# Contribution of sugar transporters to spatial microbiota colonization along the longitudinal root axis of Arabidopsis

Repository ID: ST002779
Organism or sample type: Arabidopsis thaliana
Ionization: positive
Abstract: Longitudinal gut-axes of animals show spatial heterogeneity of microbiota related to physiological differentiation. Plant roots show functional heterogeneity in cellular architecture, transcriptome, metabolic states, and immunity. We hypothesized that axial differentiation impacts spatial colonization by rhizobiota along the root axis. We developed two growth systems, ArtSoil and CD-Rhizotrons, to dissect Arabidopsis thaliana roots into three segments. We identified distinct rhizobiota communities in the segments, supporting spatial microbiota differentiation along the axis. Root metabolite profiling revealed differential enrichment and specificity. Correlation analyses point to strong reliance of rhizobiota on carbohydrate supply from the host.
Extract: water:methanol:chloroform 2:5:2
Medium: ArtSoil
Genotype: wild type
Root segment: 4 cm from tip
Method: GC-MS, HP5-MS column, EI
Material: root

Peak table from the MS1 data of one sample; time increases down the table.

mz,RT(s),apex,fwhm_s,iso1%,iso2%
362.177,1391,4.6e3,2,-,-
73.126,1391,3.9e3,5,10,-
271.120,1391,3.8e3,3,-,-
257.117,1392,1.9e4,2,-,-
217.107,1392,1.5e4,3,-,-
232.122,1392,1.4e4,2,25,9
361.179,1392,1.2e4,2,-,-
204.105,1392,5.0e3,3,-,-
218.113,1392,4.7e3,3,-,-
343.045,1392,4.0e3,7,-,-
103.058,1392,3.3e3,4,-,-
271.125,1392,3.3e3,2,29,-
329.043,1392,3.2e3,25,-,-
254.026,1393,5.8e3,137,-,-
119.002,1394,3.4e3,29,-,-
295.112,1395,4.2e3,3,-,-
221.091,1395,8.5e3,3,-,-
369.134,1395,3.2e3,2,36,31
207.166,1395,3.1e3,3,-,-
328.042,1395,3.4e3,5,-,-
193.002,1396,4.4e3,3,-,-
217.105,1397,5.4e3,1,-,-
343.045,1397,3.9e3,12,-,-
218.120,1399,3.6e3,2,-,-
343.048,1400,3.6e3,3,-,-
191.095,1400,3.0e3,5,-,-
207.164,1400,3.0e3,2,-,-
328.039,1401,3.4e3,4,-,-
217.105,1401,5.5e3,5,-,-
77.039,1401,1.8e4,3,-,-
353.330,1401,8.7e3,2,-,-
175.153,1401,8.4e3,2,-,-
217.201,1401,6.8e3,2,19,-
186.145,1401,5.2e3,2,-,-
203.185,1401,4.5e3,2,-,-
365.333,1401,4.2e3,2,-,-
156.098,1401,4.2e3,2,-,-
103.059,1401,4.0e3,3,-,-
142.082,1401,3.9e3,2,-,-
143.091,1401,2.9e4,2,-,-
109.104,1401,2.6e4,2,16,-
161.137,1401,2.5e4,2,20,-
121.105,1401,2.5e4,2,-,-
173.138,1401,2.4e4,2,22,-
97.104,1401,2.4e4,2,9,-
215.186,1401,2.4e4,2,21,-
282.243,1401,2.4e4,2,-,-
354.340,1401,2.3e4,2,-,-
157.106,1401,2.2e4,2,-,-
199.154,1401,2.0e4,2,-,-
117.073,1401,1.9e4,2,-,-
372.297,1401,1.9e4,2,33,9
135.121,1401,1.9e4,2,15,-
343.256,1401,1.9e4,2,-,-
211.155,1401,1.7e4,2,-,-
185.138,1401,1.6e4,2,-,-
257.234,1401,1.6e4,2,21,-
171.122,1401,1.6e4,2,-,-
120.096,1401,1.6e4,2,-,-
271.251,1401,1.5e4,2,32,-
123.120,1401,1.4e4,2,18,-
352.322,1401,1.4e4,2,-,-
227.186,1401,1.4e4,2,-,-
160.127,1401,1.4e4,2,-,-
281.235,1401,1.3e4,2,-,-
158.113,1401,1.3e4,2,-,-
149.137,1401,1.2e4,2,15,-
187.154,1401,1.2e4,2,-,-
283.249,1401,1.2e4,2,21,-
146.111,1401,1.2e4,2,-,-
228.194,1401,1.2e4,2,-,-
201.170,1401,1.2e4,2,22,-
71.088,1401,1.1e4,2,7,-
344.262,1401,1.1e4,2,-,-
241.202,1401,1.1e4,2,-,-
267.219,1401,1.1e4,2,-,-
169.108,1401,1.0e4,2,-,-
132.095,1401,9.7e3,2,-,-
214.176,1401,9.1e3,2,-,-
144.096,1401,8.8e3,2,-,-
229.201,1401,8.8e3,2,24,-
243.218,1401,8.6e3,2,25,-
137.136,1401,8.3e3,2,-,-
295.252,1401,8.2e3,2,-,-
296.258,1401,7.6e3,2,29,-
94.079,1401,7.5e3,2,-,-
163.153,1401,7.4e3,2,21,-
309.268,1401,7.3e3,2,-,-
96.094,1401,7.2e3,2,-,-
345.269,1401,7.0e3,2,31,-
225.170,1401,6.9e3,2,-,-
139.152,1401,6.9e3,2,-,-
115.059,1401,6.6e3,2,-,-
226.177,1401,6.3e3,2,-,-
172.129,1401,6.3e3,2,-,-
200.160,1401,5.8e3,2,-,-
366.340,1401,5.3e3,2,25,-
122.111,1401,5.3e3,2,-,-
386.313,1401,5.0e3,2,-,-
61.013,1401,4.9e3,2,-,-
118.080,1401,4.8e3,2,-,-
371.289,1401,4.8e3,2,-,-
128.066,1401,4.7e3,2,-,-
196.133,1401,4.5e3,2,-,-
193.003,1401,4.2e3,4,-,-
188.159,1401,4.1e3,2,-,-
198.144,1401,4.0e3,2,-,-
181.108,1401,3.8e3,2,-,-
291.223,1401,3.8e3,2,24,-
242.209,1401,3.7e3,2,-,-
268.223,1401,3.6e3,2,-,-
141.075,1401,3.5e3,2,-,-
331.253,1401,3.3e3,2,-,-
65.040,1401,3.3e3,2,-,-
85.103,1401,3.2e3,2,-,-
329.240,1401,3.2e3,2,-,-
101.045,1401,3.2e3,2,-,-
357.273,1401,3.0e3,2,-,-
269.233,1401,3.0e3,2,27,-
285.266,1401,3.0e3,2,-,-
469.402,1401,1.8e4,2,41,12
254.209,1401,1.7e4,2,-,-
155.093,1401,1.3e4,2,-,-
239.187,1401,1.2e4,2,-,-
189.169,1401,1.0e4,2,18,-
197.138,1401,1.0e4,2,-,-
212.162,1401,8.7e3,2,-,-
240.194,1401,7.8e3,2,-,-
342.249,1401,6.7e3,2,-,-
108.095,1401,6.6e3,2,-,-
183.123,1401,6.5e3,2,-,-
273.266,1401,5.2e3,2,-,-
330.247,1401,4.7e3,2,-,-
80.060,1401,4.6e3,2,-,-
111.120,1401,3.9e3,2,-,-
177.168,1401,3.8e3,2,-,-
182.117,1401,3.5e3,2,-,-
195.123,1401,3.5e3,2,-,-
151.153,1401,3.2e3,2,-,-
327.314,1401,3.0e3,2,36,-
207.168,1402,3.2e3,8,-,-
193.001,1403,4.2e3,2,-,-
197.083,1403,3.5e3,85,-,-
217.101,1403,4.7e3,6,-,-
327.037,1404,1.0e4,45,31,-
193.004,1405,4.0e3,1,-,-
207.164,1405,3.1e3,3,-,-
255.026,1406,3.5e3,31,-,-
328.041,1409,3.5e3,6,-,-
343.044,1410,3.7e3,6,-,-
119.002,1411,3.4e3,7,-,-
217.101,1411,8.2e3,5,-,-
361.180,1411,5.6e3,2,32,15
393.173,1411,1.0e4,2,43,20
450.225,1411,7.3e3,2,46,26
321.131,1412,4.9e3,2,30,11
207.166,1413,3.5e3,8,-,-
221.092,1413,2.6e4,3,25,14
504.124,1413,6.5e3,3,-,-
343.039,1413,5.2e3,4,-,-
369.133,1413,4.9e3,3,40,28
505.123,1413,4.6e3,3,35,-
401.004,1413,4.3e3,4,-,-
503.124,1413,1.2e4,3,-,-
267.016,1413,8.3e3,63,-,-
403.051,1413,3.3e3,4,-,-
147.179,1413,3.1e3,20,-,-
295.113,1413,7.3e3,3,-,-
329.042,1413,3.1e3,12,-,-
193.001,1414,4.6e3,10,-,-
207.165,1418,3.1e3,3,-,-
343.045,1418,3.7e3,3,-,-
328.044,1419,3.4e3,8,-,-
470.410,1420,3.4e3,3,44,-
193.002,1420,4.2e3,2,-,-
482.410,1424,1.4e4,2,45,-
209.138,1424,3.2e3,2,-,-
83.088,1424,2.3e4,2,10,-
148.127,1424,2.1e4,2,-,-
215.186,1424,2.1e4,2,25,-
177.169,1424,2.1e4,2,16,-
77.039,1424,1.9e4,3,-,-
171.123,1424,1.7e4,2,-,-
108.095,1424,1.4e4,2,-,-
118.080,1424,1.1e4,2,-,-
274.274,1424,1.0e4,2,-,-
273.267,1424,1.0e4,2,-,-
92.063,1424,1.0e4,2,-,-
200.161,1424,9.8e3,2,-,-
395.381,1424,9.2e3,2,-,-
241.202,1424,9.1e3,2,-,-
169.109,1424,9.0e3,2,-,-
61.013,1424,7.9e3,2,-,-
151.152,1424,7.4e3,2,18,-
128.066,1424,6.6e3,2,-,-
233.234,1424,6.5e3,2,-,-
181.109,1424,6.3e3,2,-,-
253.202,1424,5.9e3,2,-,-
103.058,1424,5.4e3,3,-,-
301.298,1424,5.4e3,2,-,-
353.333,1424,5.0e3,2,-,-
116.066,1424,4.9e3,2,-,-
179.184,1424,4.8e3,2,-,-
485.430,1424,4.4e3,1,-,-
289.295,1424,3.8e3,2,-,-
242.207,1424,3.7e3,2,-,-
327.314,1424,3.6e3,2,-,-
284.256,1424,3.3e3,2,-,-
65.041,1424,3.1e3,2,-,-
290.216,1424,3.1e3,2,-,-
89.044,1424,3.0e3,2,-,-
71.088,1424,2.9e4,2,7,-
117.074,1424,2.9e4,2,-,-
203.186,1424,2.8e4,2,20,-
123.120,1424,2.7e4,2,13,-
146.112,1424,2.5e4,2,-,-
157.106,1424,2.4e4,2,-,-
155.093,1424,2.3e4,2,-,-
175.154,1424,2.2e4,2,20,-
97.104,1424,2.2e4,2,11,-
85.104,1424,2.2e4,2,8,-
189.170,1424,2.0e4,2,18,-
199.154,1424,1.9e4,2,-,-
355.347,1424,1.9e4,2,-,-
111.120,1424,1.8e4,2,11,-
201.170,1424,1.8e4,2,23,-
134.112,1424,1.7e4,2,-,-
132.096,1424,1.7e4,2,-,-
329.331,1424,1.7e4,2,25,6
106.079,1424,1.6e4,2,-,-
354.340,1424,1.6e4,2,-,-
185.138,1424,1.6e4,2,-,-
259.250,1424,1.5e4,2,22,-
261.266,1424,1.5e4,2,23,-
245.234,1424,1.4e4,2,22,-
137.136,1424,1.4e4,2,-,-
174.144,1424,1.4e4,2,-,-
162.144,1424,1.4e4,2,-,-
247.250,1424,1.3e4,2,27,-
144.097,1424,1.3e4,2,-,-
214.176,1424,1.3e4,2,-,-
368.355,1424,1.3e4,2,27,-
158.113,1424,1.2e4,2,-,-
187.154,1424,1.2e4,2,-,-
227.187,1424,1.2e4,2,-,-
303.313,1424,1.1e4,2,26,-
191.185,1424,1.1e4,2,17,-
228.194,1424,1.0e4,2,-,-
367.348,1424,1.0e4,2,-,-
287.282,1424,1.0e4,2,-,-
94.079,1424,1.0e4,2,-,-
115.059,1424,9.6e3,2,-,-
136.126,1424,9.5e3,2,-,-
283.251,1424,8.8e3,2,-,-
125.136,1424,8.7e3,2,17,-
231.218,1424,8.6e3,2,26,-
288.290,1424,8.6e3,2,-,-
197.139,1424,8.5e3,2,-,-
302.306,1424,8.0e3,2,-,-
234.241,1424,7.3e3,2,-,-
172.129,1424,7.2e3,2,-,-
205.201,1424,7.2e3,2,21,-
345.272,1424,6.4e3,2,37,-
183.123,1424,6.2e3,2,-,-
142.083,1424,6.2e3,2,-,-
221.233,1424,6.2e3,2,-,-
165.168,1424,6.1e3,2,-,-
156.096,1424,6.1e3,2,-,-
196.133,1424,5.7e3,2,-,-
484.425,1424,5.5e3,2,-,-
186.144,1424,5.5e3,2,-,-
235.248,1424,5.4e3,2,25,-
219.217,1424,5.3e3,2,25,-
182.117,1424,5.3e3,2,-,-
101.044,1424,5.1e3,2,-,-
207.216,1424,5.1e3,2,-,-
341.331,1424,4.8e3,2,-,-
99.120,1424,4.6e3,2,-,-
330.334,1424,4.5e3,2,22,-
339.315,1424,4.4e3,2,-,-
141.076,1424,4.3e3,2,-,-
139.152,1424,4.1e3,2,-,-
342.337,1424,4.0e3,2,-,-
269.234,1424,3.9e3,2,-,-
211.155,1424,3.9e3,2,-,-
254.211,1424,3.9e3,1,-,-
104.065,1424,3.9e3,2,-,-
188.159,1424,3.8e3,2,-,-
193.201,1424,3.6e3,2,-,-
168.101,1424,3.4e3,2,-,-
239.187,1424,3.4e3,2,-,-
243.218,1424,3.4e3,2,-,-
127.055,1424,3.1e3,2,-,-
281.227,1424,3.1e3,2,-,-
170.113,1424,3.0e3,2,-,-
229.202,1425,1.2e4,2,21,-
370.371,1425,5.4e3,2,-,-
291.223,1425,5.4e3,2,26,-
195.124,1425,4.4e3,2,-,-
257.231,1425,4.1e3,2,-,-
262.269,1425,3.3e3,2,-,-
328.320,1425,3.1e3,2,-,-
154.083,1425,3.1e3,7,-,-
403.059,1425,3.3e3,9,-,-
403.055,1425,3.3e3,22,-,-
217.103,1425,4.6e3,12,-,-
343.046,1425,3.9e3,19,-,-
327.039,1426,9.7e3,28,-,-
415.054,1427,3.1e3,4,-,-
329.044,1427,3.1e3,14,-,-
207.167,1428,3.2e3,7,-,-
328.042,1429,3.4e3,5,-,-
215.186,1430,4.4e3,3,-,-
473.433,1430,3.7e3,2,40,-
488.457,1430,3.3e3,2,38,15
207.165,1432,3.0e3,4,-,-
328.041,1432,3.3e3,4,-,-
197.084,1433,3.4e3,27,-,-
255.024,1435,3.5e3,2,-,-
218.210,1436,5.1e3,2,20,-
193.005,1437,4.0e3,1,-,-
217.101,1438,3.4e3,2,-,-
217.104,1438,3.7e3,4,-,-
328.040,1440,3.1e3,2,-,-
207.165,1443,3.2e3,7,-,-
193.002,1443,4.3e3,27,-,-
207.168,1445,3.1e3,5,-,-
156.011,1445,3.5e3,168,-,-
343.045,1445,3.8e3,18,-,-
326.979,1446,4.3e3,3,-,-
255.026,1446,3.4e3,20,-,-
327.038,1447,8.8e3,9,-,-
327.044,1448,8.7e3,3,-,-
119.002,1450,3.1e3,9,15,-
217.103,1452,3.4e3,9,-,-
221.092,1452,6.6e3,3,-,-
295.112,1452,3.1e3,3,33,-
207.166,1453,3.1e3,6,-,-
484.425,1453,7.3e3,3,46,13
217.106,1455,4.1e3,4,-,-
329.046,1456,3.0e3,3,-,-
328.043,1457,3.1e3,5,-,-
255.027,1457,3.1e3,3,-,-
327.039,1458,9.2e3,11,32,-
217.102,1459,3.1e3,3,-,-
343.049,1460,3.1e3,2,-,-
217.106,1461,3.2e3,2,-,-
328.043,1462,3.1e3,8,-,-
343.042,1463,3.6e3,2,-,-
197.084,1464,3.1e3,90,21,-
343.044,1465,3.4e3,1,-,-
327.038,1466,8.5e3,5,-,-
193.002,1469,4.1e3,4,-,-
169.074,1469,5.6e3,3,16,-
355.082,1469,2.4e4,4,39,-
503.124,1469,7.8e3,4,-,-
295.112,1469,5.7e3,3,28,-
343.043,1469,4.2e3,10,-,-
369.133,1469,3.6e3,3,-,-
505.123,1469,3.1e3,4,35,18
401.006,1469,3.1e3,4,-,-
429.103,1469,2.1e4,4,42,32
221.092,1469,1.8e4,3,24,15
217.112,1469,1.4e4,4,27,14
437.217,1469,1.1e4,3,43,23
204.106,1469,9.3e3,3,-,-
267.016,1469,7.2e3,12,-,-
504.124,1469,4.3e3,3,-,-
451.232,1469,3.8e3,3,44,27
129.075,1470,4.2e3,4,-,-
271.126,1470,4.1e3,4,31,-
243.130,1470,3.5e3,3,-,-
191.095,1470,3.4e3,5,-,-
191.097,1470,3.8e3,3,-,-
357.081,1470,5.6e3,4,29,-
207.164,1470,3.3e3,1,-,-
327.039,1471,9.1e3,37,-,-
207.167,1471,3.3e3,1,-,-
191.096,1478,3.0e3,4,-,-
169.074,1478,4.4e3,3,-,-
191.093,1478,3.3e3,6,-,-
430.105,1478,3.2e3,7,-,-
343.049,1478,3.1e3,3,-,-
321.133,1478,1.4e4,2,25,11
243.131,1478,3.5e3,3,23,-
450.226,1478,5.3e3,3,47,26
255.026,1478,3.4e3,31,25,-
343.046,1479,3.7e3,12,-,-
119.003,1479,3.1e3,17,-,-
193.004,1482,3.9e3,4,-,-
221.086,1485,4.2e3,2,26,23
328.043,1485,3.1e3,11,-,-
207.167,1485,3.0e3,4,-,-
192.101,1485,3.8e3,3,-,-
236.094,1485,6.4e3,3,-,-
179.094,1485,6.4e3,3,-,-
488.385,1485,8.4e3,3,39,-
219.092,1485,6.1e3,2,-,-
238.109,1485,5.2e3,2,-,-
267.016,1488,5.6e3,44,-,-
